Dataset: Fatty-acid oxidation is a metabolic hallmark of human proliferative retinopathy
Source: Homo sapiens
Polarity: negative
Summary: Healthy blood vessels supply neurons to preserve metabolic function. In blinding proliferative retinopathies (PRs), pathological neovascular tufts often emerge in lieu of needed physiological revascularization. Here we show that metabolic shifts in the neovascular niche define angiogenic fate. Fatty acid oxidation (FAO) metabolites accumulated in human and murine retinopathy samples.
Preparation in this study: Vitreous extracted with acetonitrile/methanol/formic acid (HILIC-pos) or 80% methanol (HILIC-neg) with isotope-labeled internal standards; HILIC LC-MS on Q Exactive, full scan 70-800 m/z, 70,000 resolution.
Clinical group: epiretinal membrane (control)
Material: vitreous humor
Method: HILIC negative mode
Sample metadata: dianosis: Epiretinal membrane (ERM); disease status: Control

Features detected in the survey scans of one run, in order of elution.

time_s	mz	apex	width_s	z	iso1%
610	175.035	1.6e5	3	-	-
612	286.105	1.6e5	4	-	-
613	273.388	1.7e5	3	-	-
614	156.944	6.3e5	7	-	-
614	176.043	9.2e5	40	-	-
614	155.947	9.4e5	9	-	-
614	311.039	5.5e5	12	1	15
614	266.046	2.3e5	12	1	22
615	214.082	1.7e5	12	-	-
615	89.024	1.4e6	3	-	-
615	213.075	1.8e5	7	-	-
616	105.019	8.1e5	4	-	-
617	95.980	5.6e5	14	-	-
617	136.991	3.7e5	7	-	-
618	116.929	4.8e5	8	-	-
619	212.086	2.0e5	13	-	-
621	105.019	7.3e5	3	-	-
621	136.991	3.7e5	1	-	-
621	89.024	1.3e6	5	-	-
621	155.947	8.5e5	5	-	-
621	194.053	2.4e5	70	-	-
623	172.952	4.6e5	2	-	-
623	119.017	3.8e5	24	-	-
623	142.020	2.2e5	44	-	-
623	273.388	2.5e5	2	-	-
624	105.019	7.4e5	5	-	-
624	89.024	1.4e6	3	-	-
625	76.970	1.8e6	2	-	-
625	116.929	4.2e5	9	-	-
627	95.980	4.9e5	1	-	-
627	76.970	1.6e6	1	-	-
627	76.970	1.8e6	6	-	-
627	89.024	1.4e6	2	-	-
628	95.980	4.8e5	6	-	-
629	172.950	4.4e5	7	-	-
630	105.019	7.0e5	8	-	-
630	218.963	2.1e5	168	-	-
630	136.991	4.0e5	10	-	-
632	89.024	1.7e6	4	-	-
632	172.950	4.4e5	8	-	-
633	116.929	4.3e5	4	-	-
633	121.030	3.3e5	60	-	-
634	89.024	1.7e6	2	-	-
635	115.040	1.7e5	36	-	-
635	89.024	1.7e6	2	-	-
635	117.019	2.7e5	35	-	-
635	120.022	1.8e5	20	-	-
636	155.947	9.7e5	8	-	-
637	95.980	4.9e5	6	-	-
639	105.019	6.6e5	11	-	-
639	172.951	4.6e5	11	-	-
640	141.525	1.6e5	5	-	-
640	329.050	1.6e5	7	-	-
640	212.085	1.8e5	11	-	-
640	136.991	3.9e5	7	-	-
640	212.085	1.9e5	8	-	-
641	156.944	5.8e5	7	-	-
641	95.980	5.3e5	9	-	-
641	328.047	8.1e5	6	-	-
642	212.067	1.5e5	7	-	-
643	76.970	1.7e6	3	-	-
643	155.947	8.9e5	11	-	-
645	172.950	4.5e5	5	-	-
645	212.086	1.6e5	7	-	-
648	89.024	1.3e6	1	1	5
648	155.947	9.3e5	7	-	-
648	172.951	4.1e5	6	-	-
649	233.978	3.1e5	301	-	-
649	212.086	1.6e5	3	-	-
649	344.050	5.8e5	7	-	-
649	89.024	1.4e6	3	-	-
651	136.991	4.0e5	7	-	-
651	172.964	5.3e5	49	-	-
651	212.085	1.6e5	4	-	-
652	172.950	4.3e5	6	-	-
652	294.943	2.8e5	237	-	-
653	95.980	4.9e5	6	-	-
654	328.047	5.1e5	7	1	20
655	212.065	1.8e5	45	-	-
655	76.970	1.7e6	4	-	-
656	89.024	1.4e6	9	-	-
656	116.929	5.0e5	20	-	-
656	95.980	4.9e5	3	-	-
656	136.991	4.2e5	14	-	-
657	293.945	4.0e5	238	-	-
658	76.970	1.6e6	1	-	-
658	212.085	1.7e5	8	-	-
658	155.947	9.2e5	4	-	-
658	172.950	5.1e5	6	-	-
658	95.980	4.9e5	2	-	-
658	172.952	3.9e5	2	-	-
660	176.043	8.0e5	34	-	-
661	95.980	4.8e5	3	-	-
661	120.022	2.3e5	26	-	-
661	155.947	8.5e5	2	-	-
661	212.084	1.8e5	38	-	-
663	76.970	1.7e6	3	-	-
663	273.388	2.0e5	8	-	-
664	89.024	1.2e6	1	-	-
664	320.063	1.6e5	5	-	-
